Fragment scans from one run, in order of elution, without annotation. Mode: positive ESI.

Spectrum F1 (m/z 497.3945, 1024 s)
strong (>30%): 57.0703 127.1103 497.3929
medium (5-30%): 83.0477 185.0732 225.0921 277.2161 297.1474 313.2692 453.4756

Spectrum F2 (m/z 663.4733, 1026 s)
strong (>30%): 495.2668 551.3312 607.3936 663.4810
medium (5-30%): 85.1016 439.2003 552.3233
weak (<5%): 57.0682 383.1428 639.3569

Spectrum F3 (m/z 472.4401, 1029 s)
strong (>30%): 58.0664 61.0110 80.9476 100.1101 117.0377 117.0705 149.0561 170.0515 210.1495 426.2669

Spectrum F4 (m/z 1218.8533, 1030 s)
strong (>30%): 734.5657 1218.8540
medium (5-30%): 86.0974 1184.9685 1198.0780
weak (<5%): 290.1668 694.8851 734.7537 762.5762 1185.0365

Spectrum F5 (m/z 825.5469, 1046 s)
strong (>30%): 698.4830 757.5538 825.5547
medium (5-30%): 86.0981 97.0621 146.9822 157.1250 184.0734 441.2358 647.4993

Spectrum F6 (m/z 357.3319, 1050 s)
strong (>30%): 130.1590
medium (5-30%): 57.0686 74.0955 116.0544 172.1150 357.3302
weak (<5%): 131.1618 229.1832 339.3335

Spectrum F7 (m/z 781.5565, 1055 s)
strong (>30%): 781.5572
weak (<5%): 86.0973 146.9779 184.0755 721.4739 723.4882 739.5231 758.5037 776.2369

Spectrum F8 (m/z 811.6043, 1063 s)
strong (>30%): 184.0745
medium (5-30%): 185.0774 811.6086
weak (<5%): 85.1018 89.0574 186.0768 266.1576 752.5043

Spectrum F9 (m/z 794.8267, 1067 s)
strong (>30%): 397.4165 398.4196
medium (5-30%): 184.0742 186.2204
weak (<5%): 71.0866 187.2219 280.2731 362.9906 399.4227 538.3062

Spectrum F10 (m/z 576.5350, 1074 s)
strong (>30%): 576.5347
weak (<5%): 71.0839 106.0690 472.6727 481.9426 545.3770 549.4935 560.2218 567.7571 573.8473

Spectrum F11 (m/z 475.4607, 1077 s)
strong (>30%): 107.0496 149.0597 475.4608
medium (5-30%): 57.0707 81.0682 85.1001 365.1422 427.0411 434.2454
weak (<5%): 108.0544

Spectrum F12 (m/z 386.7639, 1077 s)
strong (>30%): 295.1952
medium (5-30%): 86.0967 163.0199 293.1764 294.1821 296.2017
weak (<5%): 75.0248 109.0290 229.1059 355.0750

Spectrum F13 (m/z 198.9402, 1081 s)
strong (>30%): 84.9604
medium (5-30%): 100.9913 130.9495 131.0031 148.9490 152.9547 153.0014 166.9395 166.9558 166.9942

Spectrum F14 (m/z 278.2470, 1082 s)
strong (>30%): 80.9471 149.0265 187.1121 214.9128 214.9416 218.9020 220.9463 232.9557 246.8615 260.9515

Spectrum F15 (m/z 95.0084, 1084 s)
strong (>30%): 76.9954 95.0074
medium (5-30%): 64.9974 92.9923
weak (<5%): 72.9896 77.0394 88.9520

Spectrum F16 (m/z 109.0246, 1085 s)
strong (>30%): 79.0117 109.0240
medium (5-30%): 75.9458 76.9277 76.9965 84.9607 92.9597
weak (<5%): 97.0239 99.9475 107.0072

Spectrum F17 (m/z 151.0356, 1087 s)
strong (>30%): 118.9833 151.0355
medium (5-30%): 86.9635 103.0138 116.9596 116.9848 120.9878 122.9058 133.0275
weak (<5%): 121.0104

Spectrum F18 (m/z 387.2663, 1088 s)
strong (>30%): 387.2652
medium (5-30%): 85.1044 184.0917 295.1951 323.2190 354.8938 370.8711 375.4506
weak (<5%): 354.9125 354.9557

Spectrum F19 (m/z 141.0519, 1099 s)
strong (>30%): 76.9273 79.0132 109.0246
medium (5-30%): 64.9275 71.0728 76.9983 82.9591 112.9725 134.9169 138.9189

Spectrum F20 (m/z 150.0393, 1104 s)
strong (>30%): 102.9481 117.9723 117.9883 119.9869 150.0389
medium (5-30%): 84.9600 87.9597 104.9632 116.9861 118.0108

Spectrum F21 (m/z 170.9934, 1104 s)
strong (>30%): 153.0322 170.9900
medium (5-30%): 121.0019 121.0452 134.9409 138.9587 139.0135 152.9782 154.9414 161.9559

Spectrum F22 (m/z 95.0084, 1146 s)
strong (>30%): 95.0087
medium (5-30%): 92.9925
weak (<5%): 60.9851 61.0028 64.9975 76.9969

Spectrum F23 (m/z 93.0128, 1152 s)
strong (>30%): 93.0125
medium (5-30%): 74.9308 75.0025 84.9595
weak (<5%): 62.9995 90.9933

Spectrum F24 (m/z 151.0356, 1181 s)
strong (>30%): 103.0141 132.9030
medium (5-30%): 51.9391 88.9128 89.0000 93.0125 116.9312 119.0105 121.0136 133.0224

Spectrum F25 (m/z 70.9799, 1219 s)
strong (>30%): 70.9802
medium (5-30%): 56.9986
weak (<5%): 61.0639

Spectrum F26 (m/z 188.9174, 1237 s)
strong (>30%): 170.9897 188.9186
medium (5-30%): 134.9429 152.9784 170.9207 179.9274
weak (<5%): 83.0198 85.0203 122.9249 156.9772

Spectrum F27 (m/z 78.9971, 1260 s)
strong (>30%): 78.9964
medium (5-30%): 60.9860
weak (<5%): 61.0218 76.9937

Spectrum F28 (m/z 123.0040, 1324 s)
strong (>30%): 123.0035
medium (5-30%): 64.9975 86.9642 95.0085
weak (<5%): 84.9608 90.9799 94.9536 105.0030 121.0740

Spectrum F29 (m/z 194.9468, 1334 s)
strong (>30%): 84.9602
medium (5-30%): 56.9628 86.9597 122.9676 148.9940 150.9645 164.9330 176.9252 176.9666 194.9441

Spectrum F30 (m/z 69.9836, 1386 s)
strong (>30%): 60.9680 69.9835
medium (5-30%): 61.0031
weak (<5%): 68.3098

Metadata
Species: Mus musculus
Mass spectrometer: 6545 Q-TOF LC/MS
Study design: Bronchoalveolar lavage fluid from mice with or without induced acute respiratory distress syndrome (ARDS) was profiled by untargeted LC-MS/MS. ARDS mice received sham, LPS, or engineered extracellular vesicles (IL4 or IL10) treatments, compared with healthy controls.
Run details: health: ARDS; extract: chloroform-methanol-water (1:3:1); treatment: ARDS, engineered EVs (IL4); material: bronchoalveolar lavage fluid; latitude and longitude as deposited: 40.00 N, 83.02 W
Data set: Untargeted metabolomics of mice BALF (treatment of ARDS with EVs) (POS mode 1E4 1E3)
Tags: BALF, Mouse, ARDS, lung inflammation, Extracellular vesicles
